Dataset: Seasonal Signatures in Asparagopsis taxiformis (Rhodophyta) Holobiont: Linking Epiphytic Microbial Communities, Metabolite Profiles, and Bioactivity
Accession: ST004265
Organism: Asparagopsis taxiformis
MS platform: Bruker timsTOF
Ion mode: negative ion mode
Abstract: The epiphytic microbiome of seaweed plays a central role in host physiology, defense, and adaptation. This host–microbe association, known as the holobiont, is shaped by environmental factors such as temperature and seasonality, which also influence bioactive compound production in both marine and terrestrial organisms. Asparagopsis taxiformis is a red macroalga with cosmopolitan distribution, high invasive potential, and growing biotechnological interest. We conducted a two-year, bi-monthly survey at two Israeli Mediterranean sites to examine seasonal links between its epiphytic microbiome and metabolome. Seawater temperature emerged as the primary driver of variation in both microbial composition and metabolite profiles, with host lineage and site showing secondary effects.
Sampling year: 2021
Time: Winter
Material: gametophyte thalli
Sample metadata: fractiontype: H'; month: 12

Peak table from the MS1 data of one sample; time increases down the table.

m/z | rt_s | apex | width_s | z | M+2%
539.3229 | 470 | 1.6e3 | 9 | - | -
216.8328 | 470 | 1.5e3 | 5 | - | -
483.1147 | 470 | 1.3e3 | 6 | - | -
487.1305 | 471 | 2.9e3 | 9 | - | -
184.8637 | 471 | 1.7e3 | 8 | - | -
553.1027 | 471 | 1.7e3 | 6 | - | -
276.7991 | 471 | 1.7e3 | 8 | - | -
121.0298 | 474 | 4.3e3 | 13 | - | -
309.2440 | 475 | 3.7e3 | 11 | - | -
221.1549 | 475 | 2.1e3 | 13 | - | -
294.9041 | 475 | 1.2e3 | 13 | - | -
887.4828 | 476 | 3.0e3 | 17 | 1 | -
441.2631 | 476 | 2.8e3 | 8 | - | -
253.0937 | 479 | 2.2e3 | 14 | - | -
236.1058 | 479 | 1.5e3 | 18 | - | -
661.4180 | 481 | 4.1e3 | 6 | - | -
692.9780 | 481 | 4.0e3 | 5 | - | -
694.9751 | 481 | 4.0e3 | 5 | - | -
459.3156 | 481 | 3.8e3 | 7 | - | -
529.2973 | 481 | 3.0e3 | 12 | - | -
535.2878 | 481 | 2.9e3 | 7 | - | -
367.1632 | 481 | 1.6e3 | 22 | - | -
383.1752 | 483 | 2.6e3 | 14 | - | -
333.2443 | 483 | 2.3e3 | 27 | - | -
419.1519 | 483 | 1.4e3 | 15 | - | -
341.2702 | 487 | 3.6e3 | 11 | - | -
335.2250 | 487 | 2.8e3 | 18 | - | -
489.2775 | 488 | 4.4e3 | 5 | - | -
803.4446 | 488 | 3.4e3 | 7 | - | -
863.4646 | 489 | 4.5e3 | 6 | - | -
461.3640 | 489 | 3.7e3 | 9 | - | -
461.3301 | 489 | 3.6e3 | 11 | - | -
403.2890 | 489 | 3.3e3 | 10 | - | -
265.2179 | 489 | 2.3e3 | 10 | - | -
903.5142 | 491 | 3.1e3 | 13 | 1 | -
517.3388 | 491 | 2.7e3 | 11 | - | -
577.3604 | 491 | 2.0e3 | 11 | - | -
877.4805 | 492 | 2.9e3 | 6 | - | -
489.1852 | 492 | 2.4e3 | 15 | - | -
451.2067 | 492 | 2.1e3 | 5 | - | -
419.3169 | 493 | 4.1e3 | 10 | - | -
487.1868 | 493 | 2.2e3 | 8 | - | -
453.2059 | 493 | 1.3e3 | 5 | - | -
645.3857 | 494 | 4.3e3 | 6 | - | -
747.3972 | 494 | 2.5e3 | 6 | - | -
431.3029 | 494 | 1.9e3 | 5 | - | -
429.2479 | 494 | 1.8e3 | 71 | - | -
493.3001 | 496 | 3.6e3 | 11 | - | -
481.3000 | 496 | 3.5e3 | 6 | - | -
413.3067 | 496 | 2.4e3 | 5 | - | -
335.2595 | 496 | 1.8e3 | 8 | - | -
497.3162 | 497 | 3.9e3 | 5 | - | -
559.4230 | 497 | 2.1e3 | 9 | - | -
221.1552 | 497 | 2.0e3 | 20 | - | -
761.4119 | 497 | 1.8e3 | 6 | - | -
293.2107 | 497 | 1.5e3 | 6 | - | -
313.2393 | 498 | 3.6e3 | 11 | - | -
583.5132 | 498 | 3.3e3 | 10 | - | -
459.3488 | 498 | 2.0e3 | 22 | - | -
471.3482 | 498 | 1.5e3 | 6 | - | -
349.2756 | 499 | 3.9e3 | 6 | - | -
331.2916 | 501 | 1.6e3 | 8 | - | -
449.0992 | 502 | 3.1e3 | 5 | - | -
337.2385 | 502 | 3.0e3 | 8 | - | -
421.2597 | 502 | 2.2e3 | 5 | - | -
443.1422 | 502 | 2.2e3 | 64 | - | -
781.4769 | 502 | 1.8e3 | 25 | - | -
327.2549 | 505 | 1.4e3 | 10 | - | -
121.0297 | 506 | 2.7e3 | 15 | - | -
495.3153 | 506 | 2.4e3 | 9 | - | -
553.3396 | 506 | 2.2e3 | 9 | - | -
345.2834 | 506 | 1.4e3 | 11 | - | -
403.2888 | 506 | 1.3e3 | 16 | - | -
669.4215 | 508 | 2.5e3 | 9 | - | -
571.5137 | 510 | 4.4e3 | 9 | - | -
872.4927 | 510 | 1.6e3 | 16 | - | -
410.2666 | 510 | 1.4e3 | 11 | - | -
383.2598 | 511 | 2.3e3 | 12 | - | -
507.3152 | 511 | 2.1e3 | 21 | - | -
449.3279 | 513 | 3.9e3 | 6 | - | -
631.5133 | 513 | 2.8e3 | 21 | - | -
343.2681 | 513 | 2.2e3 | 60 | - | -
326.2790 | 513 | 2.1e3 | 17 | - | -
341.2097 | 513 | 1.4e3 | 11 | - | -
347.2215 | 514 | 4.0e3 | 5 | - | -
236.1058 | 514 | 1.4e3 | 54 | - | -
361.2750 | 515 | 2.7e3 | 14 | - | -
509.3314 | 517 | 4.3e3 | 11 | - | -
686.4292 | 517 | 3.0e3 | 8 | 1 | -
231.1759 | 517 | 1.7e3 | 7 | - | -
473.3313 | 518 | 2.7e3 | 8 | - | -
141.0173 | 518 | 1.3e3 | 10 | - | -
470.2614 | 518 | 1.2e3 | 10 | - | -
387.2756 | 519 | 2.5e3 | 6 | - | -
871.5402 | 519 | 1.4e3 | 8 | - | -
365.2186 | 521 | 1.3e3 | 15 | - | -
319.2280 | 522 | 1.3e3 | 14 | - | -
807.4933 | 524 | 2.6e3 | 8 | - | -
907.3738 | 524 | 2.6e3 | 8 | - | -
484.3464 | 525 | 2.0e3 | 8 | - | -
339.2920 | 525 | 1.8e3 | 27 | - | -
397.2752 | 529 | 2.5e3 | 42 | - | -
341.2703 | 530 | 4.5e3 | 9 | - | -
428.3383 | 530 | 3.5e3 | 10 | - | -
467.2326 | 530 | 3.2e3 | 60 | 1 | -
350.3070 | 530 | 3.1e3 | 10 | - | -
623.4155 | 530 | 2.5e3 | 12 | - | -
637.4318 | 530 | 2.5e3 | 10 | - | -
677.3687 | 532 | 3.5e3 | 7 | - | -
451.3251 | 532 | 2.7e3 | 9 | - | -
523.3651 | 532 | 1.5e3 | 9 | - | -
685.4481 | 534 | 2.0e3 | 12 | - | -
411.2552 | 534 | 1.9e3 | 27 | - | -
470.2614 | 534 | 1.5e3 | 33 | - | -
297.2437 | 534 | 1.4e3 | 15 | - | -
655.4068 | 535 | 4.6e3 | 7 | - | -
635.4182 | 535 | 3.9e3 | 14 | 1 | -
489.3429 | 537 | 4.3e3 | 13 | - | -
935.4196 | 537 | 3.4e3 | 11 | - | -
425.1857 | 537 | 1.3e3 | 20 | - | -
896.5425 | 539 | 4.4e3 | 7 | - | -
293.2492 | 539 | 4.1e3 | 15 | - | -
589.2035 | 539 | 3.3e3 | 30 | - | -
599.2323 | 539 | 3.0e3 | 37 | - | -
411.1698 | 539 | 2.5e3 | 30 | - | -
559.4732 | 539 | 2.4e3 | 17 | - | -
447.2380 | 539 | 2.3e3 | 41 | - | -
487.1917 | 539 | 1.9e3 | 49 | - | -
419.1518 | 539 | 1.9e3 | 22 | - | -
114.9342 | 539 | 1.5e3 | 18 | - | -
615.2457 | 541 | 3.9e3 | 35 | 1 | 54
553.2265 | 541 | 3.1e3 | 30 | - | -
899.5194 | 541 | 1.6e3 | 9 | - | -
672.2939 | 543 | 3.1e3 | 19 | - | -
623.4145 | 543 | 2.8e3 | 11 | - | -
437.3099 | 545 | 3.8e3 | 9 | - | -
602.4461 | 545 | 3.2e3 | 17 | - | -
613.2481 | 547 | 2.2e3 | 30 | - | -
471.3471 | 547 | 2.0e3 | 11 | - | -
355.2857 | 548 | 3.9e3 | 17 | - | -
410.2670 | 548 | 2.2e3 | 56 | - | -
496.2827 | 548 | 1.6e3 | 26 | - | -
843.4920 | 548 | 1.6e3 | 11 | - | -
221.0676 | 548 | 1.5e3 | 54 | - | -
423.0276 | 548 | 1.3e3 | 17 | - | -
281.8306 | 550 | 4.1e3 | 9 | - | -
281.7872 | 550 | 3.8e3 | 9 | - | -
321.2431 | 550 | 3.6e3 | 11 | - | -
282.1272 | 550 | 3.6e3 | 9 | - | -
837.4824 | 550 | 3.0e3 | 13 | - | -
535.3523 | 550 | 1.8e3 | 17 | - | -
383.1751 | 550 | 1.3e3 | 30 | - | -
594.2027 | 550 | 1.3e3 | 22 | - | -
281.6595 | 552 | 4.6e3 | 11 | - | -
922.5587 | 552 | 4.3e3 | 7 | - | -
281.7028 | 552 | 4.1e3 | 9 | - | -
281.8091 | 552 | 4.0e3 | 7 | - | -
282.0018 | 552 | 3.9e3 | 9 | - | -
281.9843 | 552 | 3.8e3 | 7 | - | -
281.7986 | 552 | 3.8e3 | 7 | - | -
282.1782 | 552 | 3.6e3 | 7 | - | -
282.0448 | 552 | 3.6e3 | 7 | - | -
282.0687 | 552 | 3.4e3 | 7 | - | -
363.2522 | 552 | 3.0e3 | 11 | - | -
702.3308 | 552 | 2.0e3 | 21 | - | -
667.3082 | 552 | 1.2e3 | 17 | - | -
516.2888 | 554 | 4.1e3 | 26 | 1 | -
126.9223 | 554 | 4.1e3 | 35 | - | -
677.4657 | 554 | 2.0e3 | 11 | - | -
140.9387 | 554 | 1.9e3 | 9 | - | -
138.9403 | 554 | 1.9e3 | 26 | - | -
682.3330 | 554 | 1.3e3 | 8 | - | -
680.3186 | 556 | 4.5e3 | 26 | - | -
683.4956 | 556 | 2.6e3 | 11 | - | -
668.3181 | 556 | 2.3e3 | 39 | - | -
845.5062 | 556 | 2.0e3 | 15 | - | -
476.2763 | 558 | 2.0e3 | 22 | - | -
843.3935 | 560 | 4.2e3 | 8 | - | -
666.3035 | 560 | 3.0e3 | 30 | - | -
823.5215 | 560 | 2.7e3 | 22 | - | -
655.4498 | 560 | 1.9e3 | 28 | - | -
381.3380 | 560 | 1.7e3 | 15 | - | -
531.2892 | 560 | 1.4e3 | 11 | - | -
785.4840 | 560 | 1.3e3 | 8 | - | -
313.2949 | 562 | 1.4e3 | 21 | - | -
493.3723 | 563 | 3.2e3 | 13 | - | -
495.3699 | 563 | 1.7e3 | 31 | - | -
557.2847 | 563 | 1.2e3 | 9 | - | -
172.9106 | 567 | 4.0e3 | 13 | - | -
733.4686 | 569 | 1.5e3 | 31 | - | -
392.3160 | 571 | 3.9e3 | 13 | - | -
705.4987 | 571 | 2.7e3 | 13 | - | -
795.4896 | 571 | 1.7e3 | 16 | - | -
563.4306 | 571 | 1.6e3 | 15 | - | -
433.3341 | 571 | 1.4e3 | 11 | - | -
703.4559 | 573 | 1.4e3 | 17 | - | -
297.2795 | 575 | 3.2e3 | 11 | - | -
282.2800 | 575 | 1.9e3 | 11 | - | -
333.2805 | 577 | 2.6e3 | 18 | - | -
614.4466 | 577 | 1.7e3 | 11 | - | -
